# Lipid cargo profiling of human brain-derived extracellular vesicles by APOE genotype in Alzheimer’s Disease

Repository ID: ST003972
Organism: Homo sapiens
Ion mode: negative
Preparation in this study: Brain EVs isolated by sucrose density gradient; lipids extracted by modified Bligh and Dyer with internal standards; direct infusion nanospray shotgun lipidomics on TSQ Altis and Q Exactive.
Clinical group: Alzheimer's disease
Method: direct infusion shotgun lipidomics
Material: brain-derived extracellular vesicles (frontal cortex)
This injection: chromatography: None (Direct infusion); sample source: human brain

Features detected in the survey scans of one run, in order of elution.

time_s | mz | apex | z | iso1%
207 | 752.536 | 5.8e4 | - | -
208 | 622.372 | 6.3e4 | - | -
208 | 868.534 | 6.3e4 | - | -
208 | 916.522 | 6.0e4 | - | -
208 | 866.660 | 5.5e4 | - | -
208 | 718.535 | 4.9e4 | - | -
208 | 868.564 | 4.8e4 | - | -
208 | 648.390 | 4.6e4 | - | -
208 | 851.528 | 5.8e4 | - | -
210 | 858.624 | 6.1e4 | - | -
210 | 872.639 | 5.5e4 | - | -
210 | 737.510 | 6.2e4 | - | -
210 | 845.537 | 5.7e4 | - | -
210 | 729.383 | 5.3e4 | - | -
211 | 823.628 | 5.8e4 | - | -
211 | 805.503 | 5.8e4 | - | -
212 | 575.445 | 5.8e4 | - | -
212 | 805.520 | 5.5e4 | - | -
213 | 601.461 | 5.8e4 | - | -
214 | 871.571 | 6.4e4 | - | -
214 | 971.945 | 6.0e4 | - | -
214 | 832.644 | 4.9e4 | - | -
214 | 584.518 | 4.4e4 | - | -
214 | 763.570 | 6.1e4 | - | -
214 | 634.336 | 5.6e4 | - | -
215 | 828.537 | 6.0e4 | - | -
215 | 901.628 | 5.9e4 | - | -
215 | 868.535 | 5.9e4 | - | -
215 | 676.950 | 4.9e4 | - | -
215 | 801.510 | 4.6e4 | - | -
215 | 650.368 | 5.0e4 | - | -
216 | 954.843 | 4.8e4 | - | -
216 | 823.629 | 4.8e4 | - | -
217 | 810.493 | 5.3e4 | - | -
217 | 783.536 | 6.0e4 | - | -
217 | 676.383 | 4.5e4 | - | -
219 | 659.947 | 6.2e4 | - | -
219 | 835.568 | 6.1e4 | - | -
219 | 715.569 | 5.4e4 | - | -
219 | 922.658 | 5.4e4 | - | -
219 | 819.615 | 5.2e4 | - | -
219 | 889.565 | 5.1e4 | - | -
219 | 927.938 | 4.4e4 | - | -
220 | 729.383 | 5.9e4 | - | -
221 | 950.534 | 6.4e4 | - | -
221 | 614.528 | 5.2e4 | - | -
221 | 819.553 | 6.0e4 | - | -
221 | 562.315 | 4.7e4 | - | -
222 | 787.855 | 6.1e4 | - | -
222 | 632.492 | 5.4e4 | - | -
222 | 798.485 | 4.8e4 | - | -
222 | 866.660 | 4.7e4 | - | -
223 | 715.510 | 6.0e4 | - | -
223 | 564.330 | 5.9e4 | - | -
223 | 745.523 | 6.2e4 | - | -
223 | 742.333 | 5.6e4 | - | -
223 | 871.571 | 5.1e4 | - | -
224 | 819.616 | 5.8e4 | - | -
224 | 697.610 | 5.4e4 | - | -
224 | 805.542 | 5.3e4 | - | -
224 | 783.537 | 5.2e4 | - | -
224 | 872.533 | 5.2e4 | - | -
224 | 776.961 | 5.2e4 | - | -
225 | 793.559 | 6.1e4 | - | -
227 | 677.492 | 6.3e4 | - | -
227 | 845.630 | 5.5e4 | - | -
227 | 702.545 | 6.1e4 | - | -
227 | 854.503 | 5.8e4 | - | -
227 | 842.628 | 5.6e4 | - | -
227 | 655.563 | 5.5e4 | - | -
227 | 727.474 | 5.2e4 | - | -
227 | 687.607 | 5.1e4 | - | -
227 | 787.856 | 4.8e4 | - | -
228 | 916.521 | 6.4e4 | - | -
228 | 845.536 | 6.0e4 | - | -
228 | 632.492 | 5.5e4 | - | -
228 | 587.319 | 5.4e4 | - | -
228 | 826.557 | 4.8e4 | - | -
228 | 868.535 | 5.5e4 | - | -
228 | 853.847 | 5.2e4 | - | -
228 | 805.521 | 4.7e4 | - | -
229 | 682.573 | 5.3e4 | - | -
230 | 804.955 | 6.0e4 | - | -
230 | 709.441 | 4.8e4 | - | -
230 | 857.540 | 4.3e4 | - | -
230 | 608.321 | 6.4e4 | - | -
230 | 870.514 | 5.8e4 | - | -
230 | 896.493 | 5.7e4 | - | -
230 | 856.499 | 5.2e4 | - | -
231 | 788.583 | 6.1e4 | - | -
231 | 901.628 | 5.8e4 | - | -
231 | 922.658 | 4.4e4 | - | -
231 | 858.624 | 6.0e4 | - | -
232 | 780.590 | 4.4e4 | - | -
232 | 813.512 | 4.6e4 | - | -
232 | 919.675 | 4.6e4 | - | -
232 | 582.438 | 4.1e4 | - | -
233 | 753.564 | 6.4e4 | - | -
233 | 740.011 | 5.2e4 | - | -
234 | 986.936 | 4.9e4 | - | -
236 | 710.623 | 5.8e4 | - | -
237 | 742.333 | 6.2e4 | - | -
237 | 692.943 | 5.7e4 | - | -
237 | 881.501 | 5.5e4 | - | -
237 | 703.520 | 5.5e4 | - | -
237 | 868.564 | 6.4e4 | - | -
237 | 801.509 | 5.3e4 | - | -
238 | 606.378 | 5.3e4 | - | -
